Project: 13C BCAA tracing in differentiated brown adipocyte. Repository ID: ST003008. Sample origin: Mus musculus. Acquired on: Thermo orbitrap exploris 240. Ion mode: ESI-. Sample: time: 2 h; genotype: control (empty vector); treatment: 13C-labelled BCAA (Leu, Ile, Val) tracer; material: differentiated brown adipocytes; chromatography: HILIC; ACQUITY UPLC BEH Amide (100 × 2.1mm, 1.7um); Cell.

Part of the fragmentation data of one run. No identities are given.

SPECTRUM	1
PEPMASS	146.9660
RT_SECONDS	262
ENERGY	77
#m/z;intensità
61.9884;100

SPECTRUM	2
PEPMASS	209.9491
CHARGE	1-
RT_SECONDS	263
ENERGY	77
#m/z;intensità
209.9492;25
61.9884;100

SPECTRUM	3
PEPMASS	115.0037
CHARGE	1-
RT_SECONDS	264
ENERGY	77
#m/z;intensità
115.0039;44
87.0088;4
71.0139;100
44.9983;9
43.0190;9
42.9997;6
41.0033;11

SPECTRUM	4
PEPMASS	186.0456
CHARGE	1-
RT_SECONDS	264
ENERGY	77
#m/z;intensità
115.0209;100
71.0139;6
42.9997;29

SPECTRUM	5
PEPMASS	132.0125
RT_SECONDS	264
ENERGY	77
#m/z;intensità
132.0126;100
115.0209;2
114.0248;3
106.9908;1
87.0362;14
59.0414;2
55.9837;1
44.9982;3
42.9996;1
42.0033;3

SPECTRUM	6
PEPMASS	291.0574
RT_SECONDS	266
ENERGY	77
#m/z;intensità
201.0257;100
199.0101;39
184.9945;8
129.0046;28
72.9933;4
61.9885;4

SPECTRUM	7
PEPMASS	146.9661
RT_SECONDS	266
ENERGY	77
#m/z;intensità
89.0245;4
61.9884;100
45.9935;3

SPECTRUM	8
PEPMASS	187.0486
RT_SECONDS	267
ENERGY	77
#m/z;intensità
115.0209;100
71.0139;5
42.9997;32

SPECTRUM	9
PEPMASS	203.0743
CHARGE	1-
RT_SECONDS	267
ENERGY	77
#m/z;intensità
155.7028;62
148.4854;56
139.0326;70
137.3296;76
82.6637;81
80.2675;58
74.6244;57
67.6211;60
66.9940;54
59.1688;63
59.0140;100
54.8492;64
47.3770;63

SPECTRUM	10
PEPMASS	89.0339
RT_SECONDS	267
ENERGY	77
#m/z;intensità
87.0089;4
71.0140;4
43.0190;100
41.0033;17

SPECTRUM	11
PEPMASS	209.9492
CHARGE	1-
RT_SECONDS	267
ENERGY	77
#m/z;intensità
209.9492;25
61.9884;100

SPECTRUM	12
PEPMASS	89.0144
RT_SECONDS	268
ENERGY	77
#m/z;intensità
71.0140;4
43.0190;100
41.0033;17

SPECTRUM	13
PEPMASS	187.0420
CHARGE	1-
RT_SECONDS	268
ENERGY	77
#m/z;intensità
187.0419;100
115.0209;56
71.0139;4
42.9997;19

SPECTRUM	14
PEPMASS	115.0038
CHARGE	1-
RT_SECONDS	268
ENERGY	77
#m/z;intensità
115.0038;41
87.0088;4
71.0139;100
44.9982;10
43.0189;9
42.9997;4
41.0033;14

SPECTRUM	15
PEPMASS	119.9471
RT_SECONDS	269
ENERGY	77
#m/z;intensità
119.9471;6
61.9884;100

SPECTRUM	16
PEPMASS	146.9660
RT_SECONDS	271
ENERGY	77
#m/z;intensità
61.9884;100

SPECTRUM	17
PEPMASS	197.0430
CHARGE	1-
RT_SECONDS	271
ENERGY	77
#m/z;intensità
178.9841;8
126.0565;3
61.9884;100
45.9936;4

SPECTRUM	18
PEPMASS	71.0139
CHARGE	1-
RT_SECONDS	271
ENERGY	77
#m/z;intensità
71.0139;100
61.7020;2
58.3248;2
55.0501;2
54.3805;3
50.0794;2
46.5884;2
44.8851;2
44.0143;3
43.0189;5
41.0033;22
40.2887;2

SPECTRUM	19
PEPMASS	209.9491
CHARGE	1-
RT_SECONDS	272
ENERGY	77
#m/z;intensità
209.9492;23
152.9960;5
78.9591;5
61.9884;100

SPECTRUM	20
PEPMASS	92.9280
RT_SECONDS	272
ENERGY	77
#m/z;intensità
92.9281;100
84.9604;14
79.0992;13
65.0148;22
48.9219;13

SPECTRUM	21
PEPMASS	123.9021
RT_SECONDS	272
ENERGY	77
#m/z;intensità
123.9023;100
94.0299;3
61.9884;9
41.9985;2

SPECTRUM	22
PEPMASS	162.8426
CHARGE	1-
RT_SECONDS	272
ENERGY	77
#m/z;intensità
134.0237;100
120.0458;18
119.9962;7
118.9926;6
117.0211;15
109.9212;7
107.0130;7
105.9243;7
90.0099;20
66.0099;9
63.0944;6
41.9985;12

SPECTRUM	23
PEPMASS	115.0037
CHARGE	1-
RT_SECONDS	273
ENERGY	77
#m/z;intensità
115.0038;42
87.0088;4
71.0139;100
44.9982;10
43.0190;9
41.0033;15

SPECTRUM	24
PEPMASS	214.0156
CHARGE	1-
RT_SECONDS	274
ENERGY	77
#m/z;intensità
132.9816;15
132.0126;100
61.9884;7
59.0140;3

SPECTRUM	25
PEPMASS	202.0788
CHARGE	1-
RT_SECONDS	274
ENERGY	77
#m/z;intensità
159.0332;6
113.0248;4
61.9884;13
61.0182;4
59.0139;100

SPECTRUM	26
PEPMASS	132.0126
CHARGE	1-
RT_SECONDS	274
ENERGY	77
#m/z;intensità
132.0126;100
127.0723;1
114.0245;2
87.0362;10
51.9857;1
44.9982;2
42.0033;2

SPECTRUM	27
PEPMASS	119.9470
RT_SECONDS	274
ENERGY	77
#m/z;intensità
119.9472;8
79.9574;8
61.9884;100

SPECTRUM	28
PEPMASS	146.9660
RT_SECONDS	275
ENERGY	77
#m/z;intensità
61.9884;100
45.9935;3

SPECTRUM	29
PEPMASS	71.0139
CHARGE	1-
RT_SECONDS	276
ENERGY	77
#m/z;intensità
71.0139;100
62.0141;3
51.3313;3
44.9982;4
43.0190;4
41.0033;15

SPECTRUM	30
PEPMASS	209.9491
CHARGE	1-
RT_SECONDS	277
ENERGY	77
#m/z;intensità
209.9491;25
152.9957;7
78.9591;5
61.9883;100
